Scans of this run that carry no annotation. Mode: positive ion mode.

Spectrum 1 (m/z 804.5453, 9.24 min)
- 146.9818 [301]
- 184.0729 [999]
- 621.4810 [411]
- 622.4856 [189]
- 745.4740 [314]
- 746.4776 [175]
- 801.5417 [201]
- 802.0449 [188]
- 802.5451 [114]
- 804.5461 [524]

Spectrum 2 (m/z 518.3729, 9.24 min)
- 249.0636 [69]
- 305.1301 [241]
- 361.1915 [999]
- 362.1992 [305]
- 363.1984 [48]
- 417.2558 [621]
- 418.2516 [96]
- 451.3704 [55]
- 473.3127 [324]
- 474.3152 [65]

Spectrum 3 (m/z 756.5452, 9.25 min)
- 146.9816 [313]
- 184.0729 [999]
- 185.0756 [41]
- 551.5003 [84]
- 571.4647 [46]
- 573.4830 [96]
- 697.4740 [115]
- 698.4797 [53]
- 754.5287 [73]
- 756.5462 [200]

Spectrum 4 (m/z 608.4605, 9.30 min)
- 104.1070 [171]
- 184.0728 [999]
- 185.0744 [57]
- 590.4507 [75]
- 605.4011 [461]
- 605.7324 [572]
- 606.0630 [239]
- 606.4041 [144]
- 606.7377 [57]
- 608.4598 [391]

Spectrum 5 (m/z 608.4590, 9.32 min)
- 104.1067 [220]
- 184.0723 [999]
- 185.0773 [52]
- 258.1066 [57]
- 605.3974 [468]
- 605.7346 [455]
- 606.0651 [390]
- 606.4027 [125]
- 606.7355 [56]
- 608.4590 [338]

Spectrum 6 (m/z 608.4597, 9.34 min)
- 104.1060 [209]
- 184.0729 [999]
- 185.0762 [69]
- 425.3988 [45]
- 590.4517 [58]
- 605.3985 [553]
- 605.7341 [475]
- 606.0662 [329]
- 606.4049 [164]
- 608.4596 [317]

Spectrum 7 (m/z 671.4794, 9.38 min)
- 283.2614 [46]
- 311.2892 [52]
- 335.2199 [77]
- 391.2423 [43]
- 668.7036 [47]
- 668.7722 [534]
- 669.1060 [470]
- 669.4437 [506]
- 669.7756 [96]
- 671.4835 [999]

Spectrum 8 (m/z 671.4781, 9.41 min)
- 184.0718 [52]
- 283.2621 [80]
- 311.2913 [51]
- 335.2151 [52]
- 668.6146 [43]
- 668.7692 [414]
- 669.1048 [639]
- 669.4453 [462]
- 669.7729 [165]
- 671.4794 [999]

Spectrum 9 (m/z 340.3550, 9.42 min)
- 88.0763 [123]
- 184.8876 [21]
- 296.1539 [23]
- 338.3423 [45]
- 340.3557 [999]

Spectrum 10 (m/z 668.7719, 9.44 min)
- 226.9475 [96]
- 283.2596 [190]
- 311.2950 [118]
- 335.2178 [202]
- 337.2745 [79]
- 391.2364 [195]
- 563.3670 [58]
- 622.0129 [95]
- 665.4869 [70]
- 668.7692 [999]

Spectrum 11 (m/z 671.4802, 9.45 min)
- 283.2624 [69]
- 311.2961 [40]
- 335.2168 [115]
- 391.2413 [64]
- 668.6098 [32]
- 668.7731 [183]
- 669.1050 [319]
- 669.4448 [209]
- 669.7714 [76]
- 671.4791 [999]

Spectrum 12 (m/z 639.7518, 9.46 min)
- 283.2592 [74]
- 639.7513 [999]

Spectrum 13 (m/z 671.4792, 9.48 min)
- 283.2585 [20]
- 311.2954 [31]
- 335.2164 [70]
- 336.2160 [16]
- 391.2384 [32]
- 668.7691 [79]
- 669.1028 [114]
- 669.4424 [97]
- 669.7756 [18]
- 671.4794 [999]

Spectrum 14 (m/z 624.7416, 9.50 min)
- 393.9657 [24]
- 455.9829 [24]
- 475.9866 [24]
- 477.9842 [47]
- 540.0010 [105]
- 558.0126 [35]
- 622.0228 [999]
- 623.0254 [164]
- 624.7431 [33]

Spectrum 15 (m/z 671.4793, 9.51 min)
- 283.2625 [16]
- 311.2909 [19]
- 335.2173 [89]
- 336.2204 [20]
- 391.2438 [24]
- 668.7668 [28]
- 669.1033 [43]
- 669.4529 [41]
- 669.7686 [15]
- 671.4806 [999]

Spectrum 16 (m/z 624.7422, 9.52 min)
- 455.9815 [20]
- 475.9896 [22]
- 477.9846 [40]
- 539.9997 [108]
- 558.0093 [39]
- 622.0225 [999]
- 623.0251 [170]
- 624.7440 [28]

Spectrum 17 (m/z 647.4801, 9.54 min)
- 335.2151 [90]
- 336.2277 [37]
- 391.2425 [49]
- 624.7486 [38]
- 625.0788 [49]
- 625.4203 [46]
- 644.3850 [49]
- 644.4491 [219]
- 645.4619 [329]
- 647.4789 [999]

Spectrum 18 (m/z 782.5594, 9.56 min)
- 146.9811 [455]
- 184.0720 [999]
- 577.5121 [99]
- 597.4801 [89]
- 599.4952 [159]
- 721.4700 [97]
- 723.4837 [174]
- 724.4884 [73]
- 780.5435 [163]
- 782.5604 [352]

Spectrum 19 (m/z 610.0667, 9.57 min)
- 104.1058 [92]
- 184.0729 [444]
- 200.9505 [43]
- 281.2926 [54]
- 282.2785 [104]
- 283.2622 [51]
- 310.3090 [115]
- 590.4514 [51]
- 608.4566 [199]
- 610.0708 [999]

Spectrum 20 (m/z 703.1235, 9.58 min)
- 184.0721 [999]
- 185.0755 [77]
- 226.9483 [33]
- 279.2637 [31]
- 337.2701 [142]
- 338.2714 [67]
- 339.2879 [40]
- 364.2581 [54]
- 561.5204 [49]
- 703.1249 [188]

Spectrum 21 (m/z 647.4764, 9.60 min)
- 333.1992 [66]
- 335.2166 [171]
- 391.2494 [56]
- 644.0851 [219]
- 644.4277 [342]
- 644.7573 [149]
- 645.0949 [69]
- 645.3472 [66]
- 645.4616 [849]
- 647.4787 [999]

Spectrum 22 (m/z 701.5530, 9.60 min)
- 184.0720 [999]
- 185.0757 [62]
- 226.9489 [91]
- 279.2650 [44]
- 337.2720 [194]
- 561.5187 [60]
- 562.5190 [37]
- 698.1176 [111]
- 698.4470 [75]
- 699.4852 [38]

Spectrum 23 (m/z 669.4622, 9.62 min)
- 226.9487 [47]
- 227.1285 [31]
- 283.2587 [90]
- 311.2919 [131]
- 333.2014 [118]
- 335.2184 [34]
- 389.2331 [69]
- 629.3702 [42]
- 644.0883 [44]
- 669.4619 [999]

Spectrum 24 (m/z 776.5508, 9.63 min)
- 146.9808 [999]
- 184.0722 [945]
- 361.2694 [148]
- 385.2678 [335]
- 575.4957 [266]
- 597.4786 [627]
- 598.4872 [195]
- 721.4703 [552]
- 722.4731 [175]
- 773.4926 [160]

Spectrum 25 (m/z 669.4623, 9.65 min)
- 226.9508 [29]
- 227.1270 [28]
- 283.2601 [39]
- 284.2650 [32]
- 311.2891 [127]
- 333.2008 [93]
- 389.2257 [61]
- 622.0152 [29]
- 644.4194 [40]
- 669.4642 [999]

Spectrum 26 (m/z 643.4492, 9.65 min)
- 313.2656 [37]
- 333.1994 [74]
- 389.2268 [45]
- 640.0938 [40]
- 640.4213 [38]
- 641.4177 [55]
- 641.5970 [36]
- 643.4456 [999]

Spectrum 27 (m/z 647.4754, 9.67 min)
- 335.2134 [77]
- 391.2419 [52]
- 644.0913 [296]
- 644.3052 [23]
- 644.4251 [427]
- 644.7590 [179]
- 645.0882 [120]
- 645.3564 [28]
- 645.4567 [89]
- 647.4774 [999]

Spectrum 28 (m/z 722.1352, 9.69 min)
- 184.0711 [426]
- 185.0759 [92]
- 363.2829 [124]
- 540.4739 [119]
- 577.5146 [257]
- 578.5150 [248]
- 664.4601 [91]
- 719.4656 [92]
- 719.5109 [81]
- 722.1363 [999]

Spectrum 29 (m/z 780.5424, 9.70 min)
- 146.9807 [999]
- 184.0715 [698]
- 575.4974 [187]
- 577.5117 [135]
- 597.4772 [364]
- 599.4924 [225]
- 721.4694 [373]
- 722.4745 [160]
- 723.4844 [253]
- 780.5429 [555]

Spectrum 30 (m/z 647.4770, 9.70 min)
- 335.2171 [107]
- 391.2456 [55]
- 489.3489 [18]
- 644.0886 [294]
- 644.4238 [498]
- 644.7560 [213]
- 645.0914 [130]
- 645.3672 [36]
- 645.4403 [63]
- 647.4769 [999]

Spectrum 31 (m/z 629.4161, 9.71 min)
- 255.2288 [148]
- 283.2618 [260]
- 284.2637 [108]
- 370.3259 [125]
- 571.3726 [138]
- 626.5631 [222]
- 627.4433 [99]
- 627.5694 [93]
- 627.9014 [121]
- 629.4135 [999]

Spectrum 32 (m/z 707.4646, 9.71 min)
- 184.0716 [999]
- 528.4728 [40]
- 688.7583 [37]
- 704.7773 [65]
- 705.1044 [61]
- 705.4738 [110]
- 705.5149 [110]
- 707.4636 [672]

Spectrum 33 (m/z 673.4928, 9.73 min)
- 265.9631 [21]
- 335.2131 [79]
- 336.2227 [37]
- 389.2231 [35]
- 390.2325 [29]
- 391.2413 [47]
- 669.4698 [29]
- 670.4638 [330]
- 671.4766 [230]
- 673.4939 [999]

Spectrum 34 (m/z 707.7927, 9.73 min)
- 125.0017 [53]
- 184.0711 [924]
- 185.0761 [78]
- 200.9598 [57]
- 341.2993 [60]
- 653.4562 [55]
- 688.1080 [53]
- 704.4819 [85]
- 705.4402 [146]
- 707.7946 [999]

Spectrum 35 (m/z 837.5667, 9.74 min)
- 146.9809 [183]
- 184.0726 [999]
- 207.9957 [190]
- 226.9471 [144]
- 650.5181 [87]
- 651.5190 [175]
- 833.5833 [101]
- 834.5830 [128]
- 835.5840 [116]
- 837.5671 [922]

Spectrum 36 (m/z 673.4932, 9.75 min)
- 333.2009 [19]
- 335.2158 [92]
- 336.2239 [19]
- 339.2899 [23]
- 389.2380 [20]
- 391.2409 [26]
- 669.4690 [20]
- 670.4663 [320]
- 671.4667 [134]
- 673.4944 [999]

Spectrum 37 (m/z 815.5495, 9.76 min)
- 146.9809 [60]
- 164.0085 [72]
- 184.0721 [999]
- 185.0754 [148]
- 207.9968 [171]
- 629.5390 [63]
- 812.5075 [147]
- 812.5938 [48]
- 813.5175 [139]
- 815.5520 [983]

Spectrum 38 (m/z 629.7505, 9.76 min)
- 158.9630 [65]
- 226.9486 [72]
- 255.2310 [63]
- 283.2607 [225]
- 571.3722 [85]
- 626.5654 [106]
- 627.5665 [56]
- 627.9025 [43]
- 628.1466 [57]
- 629.7470 [999]

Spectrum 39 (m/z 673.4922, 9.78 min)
- 184.0744 [20]
- 265.9622 [27]
- 335.2165 [93]
- 336.2186 [17]
- 391.1929 [18]
- 391.2385 [56]
- 670.3925 [22]
- 670.4634 [158]
- 671.4739 [98]
- 673.4933 [999]

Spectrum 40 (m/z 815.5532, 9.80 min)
- 146.9818 [41]
- 164.0105 [38]
- 184.0719 [549]
- 185.0760 [45]
- 207.9944 [113]
- 629.5436 [51]
- 812.5161 [161]
- 812.6132 [36]
- 813.5211 [126]
- 815.5520 [999]

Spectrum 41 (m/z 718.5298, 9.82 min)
- 184.0714 [208]
- 264.2679 [128]
- 265.2508 [104]
- 577.5131 [999]
- 578.5160 [460]
- 647.4775 [112]
- 692.7858 [109]
- 693.1218 [113]
- 715.5065 [110]
- 716.7968 [513]

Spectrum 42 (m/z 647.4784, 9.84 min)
- 164.9185 [14]
- 313.2717 [18]
- 335.2165 [84]
- 391.2409 [31]
- 533.3740 [13]
- 644.0958 [20]
- 644.4221 [26]
- 644.7552 [13]
- 645.4616 [113]
- 647.4782 [999]

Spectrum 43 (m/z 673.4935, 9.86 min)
- 335.2164 [93]
- 336.2175 [19]
- 339.2863 [18]
- 391.2415 [40]
- 392.2498 [8]
- 533.3770 [15]
- 560.3919 [7]
- 573.4030 [11]
- 671.4740 [43]
- 673.4950 [999]

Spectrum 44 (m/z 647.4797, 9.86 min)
- 232.9062 [18]
- 313.2744 [37]
- 333.2017 [34]
- 335.2156 [76]
- 389.2256 [23]
- 391.2439 [43]
- 644.4277 [24]
- 644.7679 [31]
- 645.4637 [601]
- 647.4784 [999]

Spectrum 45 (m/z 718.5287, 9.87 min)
- 184.0714 [350]
- 239.2361 [75]
- 574.4854 [243]
- 577.5142 [999]
- 578.5128 [317]
- 579.5193 [99]
- 693.4702 [71]
- 715.5002 [96]
- 716.5126 [97]
- 716.7892 [142]

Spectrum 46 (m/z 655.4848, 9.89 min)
- 158.9641 [41]
- 226.9467 [57]
- 311.2939 [37]
- 337.2754 [40]
- 630.0967 [56]
- 653.4225 [170]
- 653.6744 [80]
- 653.7548 [64]
- 653.9234 [98]
- 655.4831 [999]

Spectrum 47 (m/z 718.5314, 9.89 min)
- 184.0724 [378]
- 574.4838 [226]
- 577.5119 [999]
- 578.5167 [431]
- 579.5154 [106]
- 692.7925 [107]
- 693.1199 [106]
- 715.5021 [233]
- 716.5077 [197]
- 716.7958 [275]

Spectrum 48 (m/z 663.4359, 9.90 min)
- 226.9486 [83]
- 252.8738 [47]
- 489.3511 [56]
- 660.4054 [84]
- 661.3629 [46]
- 661.4606 [362]
- 663.4370 [999]

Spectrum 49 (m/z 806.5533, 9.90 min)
- 146.9807 [570]
- 184.0716 [999]
- 623.4930 [233]
- 624.4954 [117]
- 625.5082 [108]
- 747.4850 [233]
- 748.4875 [171]
- 749.4987 [126]
- 804.5411 [134]
- 806.5595 [359]

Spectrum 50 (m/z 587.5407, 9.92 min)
- 226.9530 [18]
- 485.3133 [16]
- 558.0223 [16]
- 585.3884 [141]
- 585.4597 [29]
- 585.7213 [174]
- 587.5421 [999]

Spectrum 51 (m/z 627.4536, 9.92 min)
- 216.9205 [45]
- 226.9483 [83]
- 283.2626 [185]
- 317.2017 [112]
- 370.3272 [100]
- 373.2303 [60]
- 624.0284 [314]
- 624.4083 [68]
- 625.0375 [55]
- 627.4521 [999]

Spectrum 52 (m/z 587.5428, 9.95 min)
- 216.9212 [33]
- 226.9504 [36]
- 585.3867 [131]
- 585.7230 [255]
- 587.5425 [999]

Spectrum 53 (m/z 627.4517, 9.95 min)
- 216.9191 [83]
- 226.9482 [106]
- 255.2301 [44]
- 283.2609 [172]
- 317.2055 [118]
- 370.3253 [64]
- 373.2299 [48]
- 624.0234 [277]
- 625.3162 [43]
- 627.4533 [999]

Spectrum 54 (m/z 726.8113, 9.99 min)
- 148.9953 [98]
- 158.9624 [98]
- 184.0722 [200]
- 216.9225 [99]
- 226.9500 [88]
- 339.2891 [194]
- 685.4321 [384]
- 686.4327 [168]
- 723.5499 [209]
- 726.8122 [999]

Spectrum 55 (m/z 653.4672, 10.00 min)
- 158.9633 [31]
- 226.9500 [20]
- 243.9382 [21]
- 317.2071 [172]
- 318.2107 [24]
- 337.2681 [19]
- 373.2301 [49]
- 634.4199 [16]
- 650.0976 [21]
- 653.4675 [999]

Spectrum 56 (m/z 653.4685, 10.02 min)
- 226.9490 [76]
- 283.2632 [26]
- 317.2039 [164]
- 318.2089 [49]
- 373.2287 [72]
- 374.2277 [32]
- 634.0823 [31]
- 650.0991 [42]
- 651.4149 [60]
- 653.4683 [999]

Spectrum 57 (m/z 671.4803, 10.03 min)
- 283.2622 [157]
- 311.2911 [167]
- 312.2959 [91]
- 333.2028 [112]
- 389.2277 [65]
- 649.0940 [92]
- 669.4603 [142]
- 669.6174 [60]
- 669.9601 [114]
- 671.4790 [999]

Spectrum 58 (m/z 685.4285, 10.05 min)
- 184.0713 [114]
- 216.9224 [54]
- 226.9485 [69]
- 682.0839 [44]
- 682.7835 [421]
- 683.1167 [451]
- 683.4583 [281]
- 683.7919 [126]
- 685.4290 [999]

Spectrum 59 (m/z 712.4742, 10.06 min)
- 226.9527 [73]
- 496.2558 [96]
- 528.4774 [58]
- 552.3310 [65]
- 573.4845 [206]
- 574.4813 [71]
- 608.3857 [63]
- 648.4142 [64]
- 664.4537 [142]
- 712.4682 [999]

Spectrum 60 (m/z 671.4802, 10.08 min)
- 283.2610 [90]
- 311.2936 [66]
- 333.1999 [94]
- 668.1111 [108]
- 668.4412 [123]
- 668.7785 [77]
- 669.1135 [52]
- 669.4622 [308]
- 669.9608 [145]
- 671.4797 [999]

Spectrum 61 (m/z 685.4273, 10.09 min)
- 90.9764 [30]
- 184.0732 [70]
- 216.9215 [79]
- 226.9509 [40]
- 682.7838 [442]
- 683.1172 [598]
- 683.4566 [432]
- 683.7825 [235]
- 685.4290 [999]

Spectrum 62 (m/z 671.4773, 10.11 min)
- 283.2609 [59]
- 311.2934 [95]
- 333.2010 [110]
- 389.2279 [66]
- 668.1146 [103]
- 668.4370 [146]
- 668.7803 [99]
- 669.4597 [326]
- 669.9597 [178]
- 671.4791 [999]

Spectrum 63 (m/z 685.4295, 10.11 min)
- 184.0687 [61]
- 226.9513 [64]
- 668.4300 [36]
- 682.6659 [29]
- 682.7865 [510]
- 683.1218 [742]
- 683.4562 [368]
- 683.5845 [31]
- 683.7863 [219]
- 685.4290 [999]

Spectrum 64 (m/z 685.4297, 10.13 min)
- 184.0743 [33]
- 216.9219 [36]
- 226.9462 [34]
- 335.2157 [30]
- 682.4316 [35]
- 682.7837 [584]
- 683.1188 [738]
- 683.4531 [484]
- 683.7883 [188]
- 685.4302 [999]

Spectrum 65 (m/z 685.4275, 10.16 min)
- 184.0727 [96]
- 216.9207 [62]
- 226.9500 [77]
- 335.2112 [42]
- 682.4225 [46]
- 682.7823 [588]
- 683.1204 [960]
- 683.4536 [610]
- 683.7921 [272]
- 685.4285 [999]

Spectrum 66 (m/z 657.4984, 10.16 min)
- 90.9778 [56]
- 158.9641 [70]
- 216.9224 [95]
- 226.9506 [129]
- 319.2253 [50]
- 653.7728 [112]
- 654.1082 [226]
- 654.4669 [175]
- 655.4848 [181]
- 657.4987 [999]

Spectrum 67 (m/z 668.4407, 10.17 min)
- 117.0862 [62]
- 158.9624 [150]
- 226.9506 [388]
- 283.2609 [188]
- 284.2649 [71]
- 311.2940 [187]
- 312.2919 [83]
- 668.4449 [999]

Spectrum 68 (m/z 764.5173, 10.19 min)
- 164.0069 [116]
- 184.0723 [999]
- 185.0765 [200]
- 226.9485 [135]
- 623.4967 [977]
- 624.4995 [524]
- 625.5042 [147]
- 760.8413 [185]
- 761.1699 [322]
- 761.5042 [204]

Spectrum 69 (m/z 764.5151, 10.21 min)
- 164.0083 [141]
- 184.0724 [917]
- 226.9514 [177]
- 623.4954 [999]
- 624.4998 [491]
- 625.5064 [165]
- 760.8347 [136]
- 761.1714 [140]
- 761.5029 [151]
- 762.5015 [135]

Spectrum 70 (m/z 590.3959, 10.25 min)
- 142.9385 [77]
- 158.9625 [68]
- 216.9221 [136]
- 252.8735 [73]
- 587.5439 [964]
- 588.5479 [332]
- 590.3953 [999]

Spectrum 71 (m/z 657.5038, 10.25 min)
- 216.9181 [47]
- 226.9525 [97]
- 319.2198 [104]
- 653.7671 [122]
- 654.0342 [63]
- 654.1004 [438]
- 654.4353 [331]
- 654.7715 [72]
- 655.4828 [485]
- 657.5007 [999]

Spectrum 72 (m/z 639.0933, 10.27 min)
- 129.9852 [53]
- 226.9489 [76]
- 265.9650 [57]
- 283.2662 [52]
- 636.3959 [65]
- 639.0964 [999]

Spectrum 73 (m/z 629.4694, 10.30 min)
- 90.9768 [49]
- 158.9640 [76]
- 226.9493 [47]
- 255.2285 [35]
- 283.2616 [75]
- 313.2733 [28]
- 317.2093 [65]
- 626.5651 [29]
- 627.5656 [39]
- 629.4700 [999]

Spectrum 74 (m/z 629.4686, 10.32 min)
- 158.9622 [39]
- 218.9193 [38]
- 226.9499 [90]
- 283.2624 [50]
- 317.2071 [111]
- 318.2107 [31]
- 373.2305 [84]
- 558.4791 [55]
- 626.5576 [42]
- 629.4691 [999]

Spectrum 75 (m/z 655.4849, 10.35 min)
- 129.9891 [27]
- 158.9631 [35]
- 216.9208 [39]
- 226.9501 [23]
- 317.2095 [59]
- 373.2333 [61]
- 374.2289 [23]
- 653.4414 [116]
- 653.7758 [75]
- 655.4847 [999]

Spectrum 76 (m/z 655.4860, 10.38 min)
- 90.9754 [26]
- 158.9632 [33]
- 216.9215 [57]
- 226.9497 [59]
- 317.2063 [158]
- 318.2081 [31]
- 373.2291 [71]
- 653.4394 [67]
- 653.7769 [52]
- 655.4855 [999]

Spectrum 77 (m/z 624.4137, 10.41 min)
- 477.9841 [37]
- 540.0001 [103]
- 558.0106 [30]
- 622.0231 [999]
- 624.4178 [26]

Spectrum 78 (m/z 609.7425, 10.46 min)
- 608.7415 [56]
- 609.4054 [944]
- 609.7437 [999]
- 610.0758 [588]

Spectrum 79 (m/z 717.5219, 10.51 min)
- 335.2152 [144]
- 336.2253 [47]
- 383.3059 [38]
- 384.3141 [27]
- 461.2835 [97]
- 629.4718 [54]
- 714.4922 [40]
- 717.5212 [999]

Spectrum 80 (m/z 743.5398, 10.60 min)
- 226.9527 [165]
- 265.9627 [99]
- 335.2189 [226]
- 336.2223 [53]
- 461.2874 [49]
- 462.2940 [73]
- 603.5330 [58]
- 655.4832 [65]
- 741.5225 [205]
- 743.5389 [999]

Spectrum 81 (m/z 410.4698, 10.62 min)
- 158.1893 [42]
- 186.2229 [47]
- 410.4690 [999]

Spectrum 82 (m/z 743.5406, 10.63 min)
- 216.9181 [37]
- 226.9510 [118]
- 265.9601 [122]
- 335.2193 [194]
- 401.9315 [34]
- 461.2814 [98]
- 603.5283 [81]
- 655.4891 [46]
- 741.5137 [101]
- 743.5374 [999]

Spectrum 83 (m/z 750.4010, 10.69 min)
- 158.9638 [29]
- 216.9205 [51]
- 218.9189 [23]
- 226.9522 [87]
- 265.9587 [25]
- 361.2699 [57]
- 709.3731 [999]
- 710.3779 [620]
- 711.3723 [505]
- 712.3745 [188]

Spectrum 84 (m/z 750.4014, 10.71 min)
- 216.9210 [26]
- 226.9513 [29]
- 361.2740 [56]
- 709.3746 [999]
- 710.3792 [408]
- 711.3741 [461]
- 712.3769 [166]
- 713.3846 [38]
- 750.3950 [24]

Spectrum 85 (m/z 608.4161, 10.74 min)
- 90.9761 [53]
- 129.9866 [179]
- 158.9656 [112]
- 197.9729 [67]
- 200.9502 [86]
- 226.9500 [100]
- 265.9622 [301]
- 539.4330 [78]
- 606.3958 [40]
- 608.4156 [999]

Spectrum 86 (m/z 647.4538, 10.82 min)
- 147.1185 [57]
- 216.9171 [66]
- 226.9497 [138]
- 265.9622 [79]
- 347.1753 [189]
- 403.2408 [52]
- 441.2891 [233]
- 442.2969 [83]
- 608.4174 [65]
- 647.4522 [999]

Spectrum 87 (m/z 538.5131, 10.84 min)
- 129.9871 [144]
- 158.9616 [68]
- 226.9481 [51]
- 252.2659 [129]
- 264.2677 [999]
- 265.2720 [244]
- 265.9617 [74]
- 282.2785 [161]
- 520.5021 [44]
- 536.3332 [71]

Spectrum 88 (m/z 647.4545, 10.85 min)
- 129.9872 [149]
- 158.9661 [52]
- 216.9257 [57]
- 226.9483 [153]
- 347.1719 [102]
- 348.1786 [55]
- 441.2872 [134]
- 442.2901 [60]
- 560.4979 [55]
- 647.4530 [999]

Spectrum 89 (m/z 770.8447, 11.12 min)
- 90.9774 [81]
- 158.9637 [158]
- 164.0078 [115]
- 226.9520 [999]
- 265.9601 [107]
- 294.9352 [69]
- 362.9240 [240]
- 430.9124 [121]
- 626.5162 [81]
- 727.4575 [103]

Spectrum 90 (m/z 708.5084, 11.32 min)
- 226.9517 [130]
- 439.1999 [153]
- 495.2648 [707]
- 496.2679 [282]
- 551.3253 [999]
- 552.3265 [411]
- 607.3870 [979]
- 608.3919 [457]
- 663.4496 [961]
- 664.4532 [464]

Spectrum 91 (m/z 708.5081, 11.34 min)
- 439.2001 [133]
- 495.2629 [698]
- 496.2699 [197]
- 551.3259 [999]
- 552.3286 [278]
- 607.3929 [950]
- 608.3905 [466]
- 663.4486 [687]
- 664.4538 [447]
- 665.4608 [123]

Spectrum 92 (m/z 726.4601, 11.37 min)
- 685.4332 [999]
- 686.4367 [487]
- 687.4395 [101]

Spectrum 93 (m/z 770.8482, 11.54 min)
- 90.9770 [42]
- 158.9635 [158]
- 226.9506 [999]
- 265.9598 [89]
- 294.9392 [77]
- 362.9255 [254]
- 385.2656 [27]
- 430.9141 [157]
- 629.5364 [28]
- 727.4597 [52]

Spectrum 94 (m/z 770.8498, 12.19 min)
- 90.9781 [46]
- 158.9652 [177]
- 164.0084 [34]
- 184.0750 [36]
- 226.9521 [999]
- 227.9547 [40]
- 294.9397 [83]
- 362.9267 [248]
- 430.9133 [142]
- 498.9011 [31]

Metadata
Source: Mus musculus
Acquired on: impact
Study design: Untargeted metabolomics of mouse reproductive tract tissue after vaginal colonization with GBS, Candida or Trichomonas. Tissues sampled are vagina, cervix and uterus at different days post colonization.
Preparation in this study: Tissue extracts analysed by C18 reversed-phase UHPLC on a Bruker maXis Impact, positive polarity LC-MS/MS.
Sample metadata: method: C18 RP-UHPLC positive maXis Impact; material: vagina; treatment: Trichomonas colonization
